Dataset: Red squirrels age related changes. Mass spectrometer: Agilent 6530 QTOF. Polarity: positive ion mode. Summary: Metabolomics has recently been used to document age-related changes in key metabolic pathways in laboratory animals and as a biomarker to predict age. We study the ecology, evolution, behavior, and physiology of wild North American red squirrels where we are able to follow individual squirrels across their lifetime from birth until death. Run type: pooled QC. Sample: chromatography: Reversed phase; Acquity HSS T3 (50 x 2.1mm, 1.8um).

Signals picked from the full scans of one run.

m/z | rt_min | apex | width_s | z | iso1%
101.965 | 22.26 | 3.2e3 | 7 | - | -
142.989 | 22.26 | 3.0e3 | 7 | - | -
167.012 | 22.26 | 3.0e3 | 5 | - | -
329.247 | 22.26 | 2.9e3 | 4 | - | -
401.268 | 22.26 | 2.7e3 | 2 | - | -
202.111 | 22.26 | 2.6e3 | 3 | - | -
639.408 | 22.27 | 9.6e3 | 4 | 1 | 44
299.258 | 22.27 | 9.1e3 | 3 | 1 | 20
417.332 | 22.27 | 5.2e3 | 2 | - | -
634.454 | 22.27 | 3.4e3 | 4 | 1 | 52
678.477 | 22.27 | 3.0e3 | 3 | - | -
282.251 | 22.27 | 2.6e3 | 2 | - | -
349.241 | 22.27 | 2.5e3 | 4 | - | -
683.433 | 22.28 | 8.9e3 | 4 | 1 | 40
580.294 | 22.28 | 5.7e3 | 3 | - | -
727.461 | 22.28 | 5.7e3 | 4 | 1 | 52
416.775 | 22.28 | 3.5e3 | 3 | - | -
586.309 | 22.28 | 3.4e3 | 2 | - | -
276.634 | 22.29 | 1.4e4 | 7 | - | -
765.987 | 22.29 | 1.4e4 | 4 | 2 | 94
277.633 | 22.29 | 6.7e3 | 7 | 2 | 35
298.145 | 22.29 | 4.9e3 | 7 | 2 | 43
523.801 | 22.29 | 4.6e3 | 5 | - | -
599.439 | 22.29 | 4.3e3 | 5 | - | -
297.649 | 22.29 | 3.7e3 | 7 | - | -
296.148 | 22.29 | 3.6e3 | 2 | - | -
770.965 | 22.30 | 6.6e3 | 4 | 2 | 131
522.796 | 22.30 | 4.8e3 | 2 | - | -
770.465 | 22.30 | 3.0e3 | 5 | - | -
815.513 | 22.30 | 2.5e3 | 6 | 1 | 51
478.327 | 22.30 | 6.2e3 | 4 | 1 | 31
784.974 | 22.33 | 3.0e3 | 3 | 2 | 83
567.283 | 22.33 | 2.9e3 | 3 | - | -
775.984 | 22.34 | 7.1e3 | 3 | 2 | 82
975.641 | 22.34 | 6.9e3 | 3 | 1 | 52
971.608 | 22.34 | 5.8e3 | 4 | 1 | 56
537.306 | 22.34 | 4.7e3 | 3 | 2 | 50
778.993 | 22.34 | 3.9e3 | 2 | 2 | 77
494.291 | 22.34 | 3.9e3 | 3 | - | -
655.336 | 22.34 | 3.4e3 | 3 | 1 | 49
507.318 | 22.34 | 3.3e3 | 4 | - | -
611.308 | 22.34 | 3.2e3 | 4 | 1 | 50
787.986 | 22.35 | 8.0e3 | 3 | 2 | 88
476.277 | 22.35 | 7.1e3 | 3 | - | -
528.822 | 22.35 | 5.0e3 | 4 | 2 | 59
275.634 | 22.35 | 4.8e3 | 7 | - | -
796.971 | 22.35 | 4.7e3 | 3 | 2 | 77
468.348 | 22.35 | 3.7e3 | 3 | - | -
277.136 | 22.35 | 3.6e3 | 7 | - | -
997.629 | 22.35 | 3.5e3 | 4 | 1 | 56
417.754 | 22.35 | 2.9e3 | 3 | - | -
800.988 | 22.35 | 2.7e3 | 4 | 2 | 75
239.202 | 22.35 | 2.4e3 | 2 | - | -
502.299 | 22.35 | 6.1e3 | 3 | - | -
549.809 | 22.35 | 4.5e3 | 3 | 1 | 45
790.993 | 22.35 | 3.8e3 | 4 | 1 | 68
267.793 | 22.35 | 2.4e3 | 5 | - | -
565.331 | 22.36 | 6.4e3 | 4 | 2 | 62
307.200 | 22.36 | 4.2e3 | 5 | - | -
527.309 | 22.36 | 3.4e3 | 5 | - | -
591.269 | 22.36 | 2.4e3 | 4 | - | -
816.507 | 22.36 | 2.4e3 | 3 | - | -
341.267 | 22.37 | 8.7e3 | 3 | - | -
301.643 | 22.37 | 8.3e3 | 3 | - | -
526.298 | 22.37 | 7.3e3 | 5 | - | -
484.437 | 22.37 | 6.5e3 | 3 | - | -
302.642 | 22.37 | 4.8e3 | 3 | 2 | 30
462.301 | 22.37 | 3.9e3 | 3 | - | -
300.644 | 22.37 | 3.4e3 | 3 | - | -
574.316 | 22.37 | 2.7e3 | 4 | - | -
630.313 | 22.37 | 2.6e3 | 3 | - | -
584.314 | 22.37 | 2.3e3 | 3 | - | -
586.311 | 22.38 | 4.5e3 | 4 | - | -
648.390 | 22.38 | 4.0e3 | 3 | - | -
357.241 | 22.38 | 3.7e3 | 3 | - | -
329.179 | 22.38 | 3.4e3 | 4 | - | -
595.374 | 22.38 | 2.9e3 | 5 | - | -
626.294 | 22.38 | 2.4e3 | 3 | - | -
167.012 | 22.38 | 2.3e3 | 4 | - | -
385.293 | 22.39 | 1.3e4 | 3 | - | -
304.655 | 22.39 | 1.1e4 | 3 | 2 | 38
141.960 | 22.39 | 8.7e3 | 5 | - | -
321.240 | 22.39 | 7.7e3 | 3 | - | -
335.257 | 22.39 | 5.5e3 | 3 | - | -
309.240 | 22.39 | 5.3e3 | 3 | - | -
556.336 | 22.39 | 4.4e3 | 3 | 1 | 40
305.244 | 22.39 | 3.3e3 | 3 | - | -
116.986 | 22.39 | 3.2e3 | 5 | - | -
313.643 | 22.39 | 3.2e3 | 2 | - | -
126.985 | 22.39 | 2.5e3 | 5 | - | -
399.305 | 22.39 | 2.3e3 | 4 | - | -
280.264 | 22.40 | 5.7e3 | 3 | - | -
269.244 | 22.40 | 3.5e3 | 3 | - | -
602.285 | 22.40 | 3.2e3 | 5 | - | -
302.244 | 22.40 | 2.8e3 | 3 | - | -
259.206 | 22.40 | 2.7e3 | 2 | - | -
333.243 | 22.40 | 2.5e3 | 3 | - | -
182.980 | 22.40 | 2.4e3 | 5 | - | -
471.347 | 22.40 | 8.1e3 | 4 | 1 | 35
553.321 | 22.40 | 5.3e3 | 6 | 2 | 61
562.315 | 22.40 | 3.3e3 | 8 | 2 | 50
344.195 | 22.40 | 2.7e3 | 3 | - | -
531.360 | 22.40 | 2.2e3 | 3 | - | -
288.642 | 22.41 | 8.8e3 | 6 | - | -
321.213 | 22.41 | 8.3e3 | 2 | - | -
288.141 | 22.41 | 3.8e3 | 7 | - | -
533.834 | 22.41 | 3.8e3 | 4 | - | -
561.307 | 22.41 | 3.4e3 | 4 | - | -
788.987 | 22.41 | 3.1e3 | 4 | - | -
607.307 | 22.41 | 2.6e3 | 9 | - | -
543.820 | 22.41 | 2.4e3 | 8 | - | -
805.006 | 22.42 | 1.2e4 | 4 | 2 | 94
549.316 | 22.42 | 9.3e3 | 3 | 2 | 51
548.813 | 22.42 | 4.6e3 | 6 | - | -
625.453 | 22.42 | 4.0e3 | 4 | 1 | 42
810.986 | 22.43 | 1.4e4 | 4 | 2 | 80
517.371 | 22.43 | 7.1e3 | 4 | - | -
809.987 | 22.43 | 5.4e3 | 3 | 2 | 79
526.361 | 22.43 | 2.7e3 | 4 | - | -
561.390 | 22.44 | 6.4e3 | 5 | - | -
809.487 | 22.44 | 3.2e3 | 4 | - | -
354.410 | 22.45 | 1.2e4 | 4 | 1 | 31
290.640 | 22.45 | 9.3e3 | 6 | 2 | 41
780.978 | 22.45 | 7.6e3 | 3 | 2 | 78
605.424 | 22.45 | 4.1e3 | 4 | - | -
520.807 | 22.45 | 9.7e3 | 3 | - | -
959.610 | 22.45 | 4.8e3 | 3 | 1 | 58
521.327 | 22.45 | 4.4e3 | 2 | - | -
649.450 | 22.45 | 3.8e3 | 4 | 1 | 49
529.798 | 22.45 | 3.6e3 | 3 | - | -
355.411 | 22.45 | 3.3e3 | 4 | - | -
693.476 | 22.45 | 3.0e3 | 3 | 1 | 51
289.146 | 22.45 | 2.7e3 | 5 | - | -
272.666 | 22.45 | 2.5e3 | 4 | - | -
530.790 | 22.45 | 2.3e3 | 4 | - | -
259.632 | 22.46 | 7.8e3 | 3 | - | -
606.309 | 22.46 | 5.7e3 | 6 | - | -
970.671 | 22.46 | 4.6e3 | 3 | 1 | 61
560.313 | 22.46 | 4.5e3 | 7 | - | -
289.143 | 22.46 | 2.9e3 | 4 | - | -
737.495 | 22.46 | 2.6e3 | 4 | 1 | 37
989.658 | 22.46 | 2.6e3 | 3 | - | -
795.999 | 22.46 | 2.4e3 | 9 | 2 | 99
455.351 | 22.47 | 5.3e3 | 3 | - | -
536.363 | 22.47 | 4.8e3 | 4 | - | -
617.278 | 22.47 | 4.3e3 | 7 | - | -
620.402 | 22.48 | 2.4e3 | 4 | - | -
602.297 | 22.49 | 5.1e3 | 3 | 1 | 41
612.320 | 22.49 | 4.6e3 | 4 | - | -
674.416 | 22.49 | 3.6e3 | 4 | - | -
449.323 | 22.49 | 3.5e3 | 5 | - | -
267.647 | 22.49 | 3.1e3 | 4 | - | -
491.334 | 22.49 | 2.4e3 | 3 | - | -
308.190 | 22.50 | 1.4e4 | 4 | - | -
267.164 | 22.50 | 9.6e3 | 3 | - | -
321.240 | 22.50 | 5.6e3 | 2 | - | -
311.253 | 22.50 | 4.3e3 | 3 | - | -
324.164 | 22.50 | 3.3e3 | 3 | - | -
329.244 | 22.50 | 3.3e3 | 3 | - | -
154.598 | 22.50 | 3.2e3 | 3 | - | -
566.329 | 22.50 | 2.8e3 | 8 | - | -
326.165 | 22.50 | 8.0e3 | 3 | - | -
305.659 | 22.50 | 3.9e3 | 4 | - | -
328.159 | 22.50 | 3.2e3 | 3 | - | -
575.391 | 22.50 | 2.6e3 | 5 | - | -
776.503 | 22.50 | 2.4e3 | 3 | 1 | 57
535.334 | 22.51 | 1.2e4 | 3 | - | -
438.299 | 22.51 | 1.0e4 | 3 | - | -
600.326 | 22.51 | 5.6e3 | 4 | - | -
104.107 | 22.51 | 5.3e3 | 9 | - | -
401.268 | 22.51 | 5.3e3 | 4 | - | -
535.828 | 22.51 | 5.2e3 | 6 | - | -
388.762 | 22.51 | 4.6e3 | 3 | 2 | 54
460.284 | 22.51 | 3.2e3 | 4 | - | -
543.326 | 22.51 | 3.1e3 | 13 | - | -
794.492 | 22.51 | 3.1e3 | 2 | - | -
585.370 | 22.51 | 2.9e3 | 4 | - | -
592.304 | 22.51 | 2.5e3 | 3 | - | -
639.406 | 22.51 | 2.3e3 | 3 | - | -
451.793 | 22.52 | 1.1e4 | 3 | 2 | 54
197.120 | 22.52 | 9.7e3 | 3 | 2 | 28
283.643 | 22.52 | 9.4e3 | 3 | - | -
538.318 | 22.52 | 9.0e3 | 3 | - | -
337.272 | 22.52 | 8.6e3 | 2 | - | -
263.237 | 22.52 | 8.3e3 | 3 | - | -
356.289 | 22.52 | 7.6e3 | 2 | - | -
304.156 | 22.52 | 7.2e3 | 4 | 2 | 28
539.317 | 22.52 | 5.5e3 | 4 | 2 | 55
590.303 | 22.52 | 4.9e3 | 5 | - | -
284.641 | 22.52 | 4.4e3 | 4 | 2 | 39
460.780 | 22.52 | 3.9e3 | 3 | - | -
540.321 | 22.52 | 3.7e3 | 3 | - | -
305.155 | 22.52 | 3.5e3 | 4 | - | -
793.498 | 22.52 | 2.9e3 | 3 | - | -
606.293 | 22.52 | 2.8e3 | 3 | - | -
789.997 | 22.52 | 2.5e3 | 4 | 2 | 114
365.267 | 22.53 | 1.3e4 | 3 | 1 | 24
372.312 | 22.53 | 9.2e3 | 4 | - | -
605.280 | 22.53 | 4.8e3 | 3 | - | -
282.643 | 22.53 | 4.4e3 | 3 | - | -
411.208 | 22.53 | 3.3e3 | 3 | - | -
339.290 | 22.53 | 2.8e3 | 3 | - | -
182.977 | 22.53 | 2.5e3 | 4 | - | -
256.264 | 22.54 | 9.2e3 | 3 | 1 | 23
490.295 | 22.54 | 4.4e3 | 3 | - | -
369.348 | 22.55 | 6.3e3 | 4 | 1 | 23
636.421 | 22.55 | 4.9e3 | 5 | 1 | 44
557.328 | 22.55 | 3.6e3 | 4 | - | -
399.307 | 22.55 | 2.6e3 | 7 | - | -
470.800 | 22.55 | 2.5e3 | 3 | - | -
515.338 | 22.55 | 2.3e3 | 3 | - | -
140.995 | 22.55 | 8.5e3 | 14 | - | -
302.650 | 22.55 | 8.4e3 | 3 | 2 | 39
690.431 | 22.55 | 5.6e3 | 4 | 1 | 48
260.659 | 22.55 | 5.1e3 | 2 | - | -
519.331 | 22.55 | 4.5e3 | 5 | - | -
116.986 | 22.55 | 3.8e3 | 13 | - | -
303.649 | 22.55 | 3.7e3 | 3 | - | -
167.013 | 22.55 | 2.4e3 | 14 | - | -
333.240 | 22.56 | 9.5e3 | 6 | - | -
415.284 | 22.56 | 8.7e3 | 4 | 1 | 26
567.343 | 22.56 | 7.5e3 | 2 | 2 | 58
440.312 | 22.56 | 7.2e3 | 3 | - | -
433.284 | 22.56 | 6.5e3 | 2 | - | -
413.769 | 22.56 | 5.4e3 | 3 | 2 | 57
301.650 | 22.56 | 4.3e3 | 3 | - | -
393.301 | 22.56 | 3.8e3 | 4 | - | -
699.442 | 22.56 | 3.2e3 | 3 | 1 | 62
443.328 | 22.56 | 2.7e3 | 6 | - | -
632.331 | 22.56 | 2.4e3 | 3 | - | -
334.239 | 22.56 | 2.3e3 | 3 | - | -
558.352 | 22.57 | 1.2e4 | 7 | - | -
432.774 | 22.57 | 1.1e4 | 3 | 1 | 18
688.417 | 22.57 | 9.3e3 | 3 | 1 | 42
159.093 | 22.57 | 9.0e3 | 4 | 2 | 20
473.327 | 22.57 | 6.2e3 | 6 | - | -
666.435 | 22.57 | 5.9e3 | 3 | 1 | 44
491.335 | 22.57 | 4.9e3 | 3 | 1 | 47
349.271 | 22.57 | 4.9e3 | 3 | - | -
253.217 | 22.57 | 4.4e3 | 3 | - | -
399.770 | 22.57 | 3.9e3 | 2 | - | -
461.324 | 22.57 | 3.7e3 | 3 | - | -
283.262 | 22.57 | 3.7e3 | 6 | - | -
628.318 | 22.57 | 3.5e3 | 3 | - | -
463.336 | 22.57 | 3.4e3 | 7 | - | -
864.539 | 22.57 | 3.3e3 | 3 | - | -
487.358 | 22.57 | 3.2e3 | 8 | - | -
439.294 | 22.57 | 3.1e3 | 3 | - | -
870.556 | 22.57 | 2.9e3 | 2 | 1 | 68
353.267 | 22.57 | 2.7e3 | 3 | - | -
419.768 | 22.57 | 2.3e3 | 3 | - | -
333.152 | 22.58 | 1.3e4 | 3 | 1 | 23
475.339 | 22.58 | 1.1e4 | 3 | 1 | 37
301.212 | 22.58 | 8.5e3 | 3 | - | -
305.245 | 22.58 | 8.4e3 | 5 | 1 | 22
311.258 | 22.58 | 6.6e3 | 5 | - | -
328.149 | 22.58 | 6.2e3 | 3 | - | -
243.210 | 22.58 | 5.7e3 | 3 | - | -
332.149 | 22.58 | 4.6e3 | 4 | - | -
374.154 | 22.58 | 4.4e3 | 3 | - | -
339.149 | 22.58 | 4.1e3 | 3 | - | -
668.400 | 22.58 | 3.6e3 | 2 | - | -
531.382 | 22.58 | 2.9e3 | 2 | - | -
183.137 | 22.58 | 2.6e3 | 3 | - | -
179.607 | 22.58 | 2.3e3 | 2 | - | -
555.346 | 22.59 | 6.2e3 | 4 | - | -
564.332 | 22.59 | 3.0e3 | 4 | - | -
605.316 | 22.59 | 2.6e3 | 6 | - | -
840.541 | 22.60 | 6.5e3 | 3 | - | -
297.277 | 22.60 | 6.4e3 | 5 | - | -
846.559 | 22.60 | 6.3e3 | 3 | 1 | 49
858.517 | 22.60 | 5.7e3 | 3 | 1 | 45
693.449 | 22.60 | 5.0e3 | 2 | 2 | 86
817.523 | 22.60 | 2.5e3 | 3 | - | -
486.301 | 22.60 | 2.5e3 | 3 | - | -
563.347 | 22.60 | 2.4e3 | 5 | - | -
464.315 | 22.60 | 9.6e3 | 3 | - | -
814.013 | 22.60 | 5.5e3 | 3 | 1 | 63
551.333 | 22.60 | 4.6e3 | 3 | 2 | 65
620.297 | 22.60 | 3.9e3 | 2 | - | -
429.335 | 22.60 | 3.5e3 | 2 | - | -
964.642 | 22.60 | 2.6e3 | 3 | - | -
813.012 | 22.60 | 2.5e3 | 2 | 2 | 88
955.625 | 22.60 | 2.4e3 | 3 | - | -
808.031 | 22.61 | 1.4e4 | 3 | 2 | 99
608.327 | 22.61 | 4.7e3 | 6 | 1 | 41
240.100 | 22.61 | 4.3e3 | 3 | - | -
702.429 | 22.61 | 2.6e3 | 4 | - | -
784.001 | 22.61 | 2.3e3 | 3 | 2 | 85
504.311 | 22.62 | 1.1e4 | 3 | - | -
399.310 | 22.62 | 5.9e3 | 2 | - | -
998.697 | 22.62 | 5.5e3 | 4 | - | -
408.774 | 22.62 | 4.2e3 | 3 | 2 | 67
650.438 | 22.63 | 1.4e4 | 4 | 1 | 40
704.446 | 22.63 | 1.3e4 | 4 | 1 | 44
443.333 | 22.63 | 8.3e3 | 3 | - | -
487.359 | 22.63 | 7.3e3 | 4 | - | -
604.315 | 22.63 | 5.6e3 | 6 | - | -
614.342 | 22.63 | 5.1e3 | 7 | 1 | 40
494.356 | 22.63 | 4.5e3 | 4 | - | -
260.641 | 22.63 | 2.7e3 | 4 | - | -
145.954 | 22.64 | 1.2e4 | 14 | - | -
335.256 | 22.64 | 1.1e4 | 4 | 1 | 27
415.320 | 22.64 | 9.7e3 | 3 | - | -
352.180 | 22.64 | 7.8e3 | 3 | - | -
672.419 | 22.64 | 6.2e3 | 4 | 1 | 49
535.349 | 22.64 | 5.5e3 | 4 | 2 | 70
452.316 | 22.64 | 3.4e3 | 4 | - | -
538.370 | 22.64 | 3.2e3 | 5 | - | -
453.335 | 22.64 | 2.8e3 | 3 | - | -
283.654 | 22.64 | 2.7e3 | 4 | - | -
273.666 | 22.65 | 1.2e4 | 3 | 2 | 33
186.981 | 22.65 | 1.0e4 | 14 | 1 | 13
293.181 | 22.65 | 5.3e3 | 3 | - | -
619.434 | 22.65 | 5.1e3 | 4 | - | -
663.458 | 22.65 | 4.1e3 | 3 | - | -
313.275 | 22.65 | 3.5e3 | 4 | - | -
707.487 | 22.65 | 3.1e3 | 2 | - | -
588.320 | 22.65 | 2.7e3 | 2 | - | -
599.375 | 22.65 | 2.4e3 | 3 | - | -
603.302 | 22.65 | 2.4e3 | 3 | - | -
340.180 | 22.65 | 2.3e3 | 3 | - | -
99.969 | 22.65 | 1.0e4 | 14 | - | -
168.982 | 22.65 | 1.0e4 | 10 | - | -
466.329 | 22.65 | 8.9e3 | 3 | 1 | 37
141.960 | 22.65 | 8.0e3 | 14 | - | -
441.205 | 22.65 | 6.9e3 | 3 | - | -
321.242 | 22.65 | 6.9e3 | 2 | - | -
309.242 | 22.65 | 5.1e3 | 3 | - | -
636.593 | 22.65 | 4.3e3 | 3 | 1 | 58
101.965 | 22.65 | 4.0e3 | 14 | - | -
142.990 | 22.65 | 3.8e3 | 14 | - | -
443.204 | 22.65 | 3.7e3 | 3 | - | -
287.234 | 22.65 | 3.6e3 | 2 | - | -
463.326 | 22.65 | 3.4e3 | 3 | - | -
638.402 | 22.65 | 3.4e3 | 2 | 1 | 53
127.959 | 22.65 | 2.8e3 | 10 | - | -
174.957 | 22.65 | 2.8e3 | 9 | - | -
403.284 | 22.65 | 2.8e3 | 2 | - | -
173.962 | 22.65 | 2.7e3 | 13 | - | -
182.972 | 22.65 | 2.5e3 | 3 | - | -
877.720 | 22.65 | 2.5e3 | 2 | - | -
143.030 | 22.65 | 2.4e3 | 22 | - | -
964.663 | 22.66 | 8.8e3 | 2 | 1 | 55
419.316 | 22.66 | 8.4e3 | 2 | - | -
574.386 | 22.66 | 5.0e3 | 3 | - | -
436.342 | 22.66 | 4.8e3 | 2 | - | -
572.365 | 22.66 | 4.1e3 | 3 | - | -
257.227 | 22.66 | 4.1e3 | 2 | - | -
490.818 | 22.66 | 3.6e3 | 3 | - | -
596.372 | 22.66 | 3.6e3 | 3 | - | -
169.984 | 22.66 | 2.4e3 | 4 | - | -
699.412 | 22.66 | 2.3e3 | 4 | - | -
311.163 | 22.67 | 1.3e4 | 6 | - | -
432.775 | 22.67 | 8.4e3 | 3 | 2 | 56
809.034 | 22.67 | 6.9e3 | 5 | - | -
544.848 | 22.67 | 4.2e3 | 6 | - | -
626.299 | 22.67 | 3.7e3 | 5 | - | -
310.165 | 22.67 | 2.3e3 | 6 | - | -
814.011 | 22.68 | 1.4e4 | 5 | 2 | 77
813.012 | 22.68 | 5.3e3 | 5 | 2 | 71
548.828 | 22.68 | 4.6e3 | 6 | - | -
551.831 | 22.68 | 4.4e3 | 5 | - | -
506.361 | 22.69 | 4.3e3 | 6 | - | -
291.648 | 22.72 | 7.4e3 | 6 | 2 | 30
312.162 | 22.72 | 5.2e3 | 6 | - | -
311.665 | 22.72 | 4.3e3 | 6 | - | -
282.667 | 22.72 | 3.2e3 | 3 | - | -
810.513 | 22.72 | 3.2e3 | 5 | 2 | 90
329.248 | 22.73 | 1.0e4 | 3 | - | -
522.331 | 22.73 | 8.8e3 | 2 | - | -
145.954 | 22.73 | 5.6e3 | 3 | - | -
522.823 | 22.73 | 5.6e3 | 4 | - | -
289.649 | 22.73 | 5.3e3 | 4 | - | -
445.784 | 22.73 | 5.2e3 | 2 | 2 | 62
784.000 | 22.73 | 4.5e3 | 4 | 2 | 87
140.995 | 22.73 | 4.4e3 | 3 | - | -
809.544 | 22.73 | 3.4e3 | 6 | - | -
619.295 | 22.74 | 9.3e3 | 4 | 1 | 49
361.169 | 22.74 | 8.9e3 | 3 | - | -
627.470 | 22.74 | 6.1e3 | 2 | - | -
809.534 | 22.74 | 3.1e3 | 7 | - | -
339.285 | 22.75 | 9.3e3 | 5 | - | -
459.809 | 22.75 | 9.1e3 | 2 | 2 | 63
433.784 | 22.75 | 7.8e3 | 3 | - | -
343.195 | 22.75 | 6.5e3 | 3 | - | -
441.296 | 22.75 | 5.8e3 | 5 | 1 | 38
860.535 | 22.75 | 3.9e3 | 4 | 1 | 70
872.573 | 22.75 | 3.0e3 | 2 | 1 | 86
287.236 | 22.75 | 2.8e3 | 3 | - | -
664.624 | 22.75 | 2.6e3 | 4 | - | -
564.332 | 22.75 | 2.5e3 | 4 | - | -
897.548 | 22.75 | 2.4e3 | 4 | 2 | 65
335.256 | 22.75 | 1.1e4 | 5 | 1 | 24
614.347 | 22.75 | 1.1e4 | 3 | - | -
339.290 | 22.75 | 1.0e4 | 4 | - | -
556.367 | 22.75 | 9.8e3 | 3 | 1 | 47
604.315 | 22.75 | 8.4e3 | 4 | 1 | 41
385.276 | 22.75 | 8.3e3 | 3 | - | -
842.553 | 22.75 | 7.8e3 | 3 | - | -
